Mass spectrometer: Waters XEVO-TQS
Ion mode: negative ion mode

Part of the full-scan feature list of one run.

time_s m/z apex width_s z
37 281.237 5.3e6 24 -
40 241.994 5.3e6 37 -
42 141.289 6.5e6 69 -
53 325.537 1.6e7 18 -
53 264.849 6.2e6 53 -
53 114.848 6.2e6 34 -
53 114.976 6.0e6 100 -
53 326.241 5.6e6 34 -
53 326.433 5.6e6 45 -
53 114.912 5.5e6 18 -
53 339.621 5.4e6 63 -
53 325.793 5.4e6 29 -
55 297.050 1.3e7 13 -
55 296.858 9.8e6 34 -
55 297.242 9.5e6 34 -
55 296.794 9.3e6 8 -
55 297.306 7.7e6 53 -
55 297.370 7.4e6 16 -
55 311.710 5.7e6 26 -
55 312.158 5.6e6 34 -
55 312.030 5.5e6 34 -
58 252.877 7.3e6 34 -
58 252.941 7.0e6 37 -
58 253.197 6.8e6 26 -
63 238.921 9.6e6 29 -
63 238.985 9.4e6 32 -
63 238.857 9.2e6 24 -
63 239.049 8.1e6 24 -
63 225.221 6.6e6 16 -
63 169.267 5.6e6 71 -
66 135.911 2.0e7 18 -
66 135.975 1.9e7 18 -
66 135.783 1.9e7 16 -
66 136.040 1.8e7 21 -
66 136.168 1.6e7 18 -
66 136.104 1.6e7 21 -
66 135.591 1.5e7 16 -
66 135.655 1.4e7 16 -
66 135.527 1.2e7 16 -
66 136.232 9.5e6 16 -
66 254.542 6.3e6 21 -
69 170.996 2.5e7 18 -
69 171.124 2.4e7 11 -
69 171.060 2.4e7 21 -
69 171.252 2.3e7 11 -
69 171.188 2.3e7 11 -
69 170.932 2.0e7 16 -
69 170.868 1.9e7 21 -
69 171.380 1.8e7 16 -
69 171.316 1.7e7 16 -
69 170.740 1.7e7 16 -
69 170.804 1.6e7 18 -
69 135.847 1.6e7 16 -
69 135.719 1.5e7 16 -
69 137.960 8.6e6 11 -
69 136.296 7.7e6 18 -
71 282.966 9.0e7 11 -
71 283.158 8.8e7 11 -
71 283.094 8.8e7 11 -
71 283.030 8.6e7 11 -
71 282.902 8.2e7 11 -
71 283.286 8.1e7 11 -
71 282.838 8.1e7 11 -
71 283.222 7.9e7 11 -
71 283.350 7.5e7 11 -
71 283.414 7.4e7 11 -
71 282.774 7.0e7 11 -
71 283.478 6.3e7 11 -
71 283.542 4.6e7 11 -
71 282.710 4.6e7 13 -
71 62.027 3.8e7 11 -
71 61.963 3.5e7 11 -
71 62.091 3.3e7 11 -
71 283.606 3.3e7 11 -
71 61.899 3.3e7 11 -
71 61.771 3.0e7 11 -
71 282.646 2.2e7 21 -
71 283.670 1.9e7 11 -
71 284.374 1.8e7 11 -
71 283.926 1.8e7 16 -
71 61.579 1.6e7 11 -
71 283.862 1.6e7 16 -
71 284.054 1.6e7 21 -
71 62.283 1.5e7 11 -
71 283.798 1.3e7 11 -
71 281.237 1.2e7 16 -
71 280.981 1.2e7 18 -
71 281.109 1.2e7 13 -
71 281.301 1.2e7 11 -
71 61.515 1.1e7 21 -
71 280.917 1.1e7 13 -
71 281.173 9.6e6 37 -
71 365.099 8.0e6 37 -
71 278.933 6.9e6 32 -
71 280.725 6.5e6 32 -
74 298.906 9.9e6 18 -
74 227.078 9.7e6 21 -
74 227.206 9.6e6 13 -
74 212.929 8.5e6 18 -
74 227.142 8.4e6 29 -
74 156.847 8.0e6 18 -
74 213.185 7.6e6 21 -
74 337.124 6.3e6 66 -
74 279.125 6.2e6 29 -
74 198.845 6.2e6 34 -
74 255.822 5.5e6 63 -
79 134.055 3.1e7 24 -
79 225.029 2.8e7 11 -
79 225.093 2.6e7 13 -
79 196.924 2.6e7 11 -
79 197.052 2.5e7 13 -
79 221.060 2.4e7 16 -
79 221.124 2.4e7 21 -
79 224.901 2.3e7 21 -
79 221.188 2.3e7 21 -
79 224.965 2.2e7 18 -
79 197.180 2.1e7 11 -
79 267.154 2.1e7 13 -
79 196.796 2.1e7 8 -
79 196.860 2.0e7 13 -
79 197.116 1.8e7 34 -
79 241.226 1.8e7 18 -
79 240.970 1.6e7 13 -
79 240.906 1.5e7 16 -
79 241.162 1.5e7 21 -
79 242.058 1.5e7 18 -
79 241.034 1.4e7 24 -
79 196.604 1.4e7 16 -
79 241.994 1.2e7 16 -
79 217.347 1.1e7 11 -
79 242.250 1.1e7 21 -
79 208.960 1.0e7 13 -
79 240.714 1.0e7 16 -
79 242.122 1.0e7 21 -
79 299.098 9.2e6 16 -
79 268.626 8.7e6 16 -
79 213.057 8.5e6 21 -
79 209.024 8.0e6 18 -
79 380.847 7.8e6 24 -
79 208.896 7.6e6 11 -
79 269.394 7.3e6 24 -
79 185.144 7.3e6 24 -
79 380.975 6.8e6 29 -
79 185.208 6.8e6 18 -
79 214.914 6.7e6 16 -
79 199.165 6.7e6 18 -
79 380.719 6.3e6 32 -
79 216.514 6.1e6 18 -
79 248.908 5.9e6 18 -
90 95.128 1.1e7 13 -
90 94.616 8.2e6 16 -
90 94.552 6.5e6 13 -
92 232.967 2.7e7 50 -
92 233.096 2.2e7 53 -
92 232.775 2.2e7 50 -
92 233.031 2.2e7 53 -
92 233.160 2.0e7 16 -
92 232.711 1.9e7 50 -
92 232.903 1.8e7 53 -
92 232.647 1.7e7 50 -
92 217.027 1.6e7 55 -
92 232.583 1.5e7 53 -
92 216.899 1.5e7 53 -
92 216.963 1.4e7 55 -
92 233.224 1.4e7 50 -
92 232.519 1.4e7 53 -
92 217.155 1.3e7 58 -
92 217.219 1.2e7 55 -
92 233.288 1.2e7 34 -
92 62.091 1.1e7 61 -
92 217.283 1.0e7 13 -
92 141.033 9.0e6 55 -
92 232.455 9.0e6 53 -
92 141.097 8.9e6 55 -
92 140.713 8.8e6 53 -
92 61.579 8.7e6 47 -
92 140.905 8.2e6 50 -
92 314.654 6.7e6 24 -
92 140.649 6.4e6 55 -
92 293.081 6.2e6 58 -
92 62.283 6.0e6 55 -
92 314.782 5.8e6 50 -
92 314.975 5.8e6 47 -
95 232.839 2.3e7 47 -
95 257.167 1.2e7 50 -
95 339.045 1.0e7 58 -
95 141.161 8.6e6 53 -
95 311.966 5.7e6 11 -
98 61.835 1.1e7 55 -
98 61.771 1.0e7 53 -
98 324.641 9.3e6 50 -
98 311.390 8.1e6 50 -
98 140.777 7.8e6 55 -
98 336.932 6.5e6 50 -
98 61.515 5.8e6 32 -
100 61.899 1.2e7 55 -
100 311.070 1.1e7 53 -
100 62.027 1.1e7 55 -
100 325.473 8.4e6 50 -
100 61.643 7.9e6 55 -
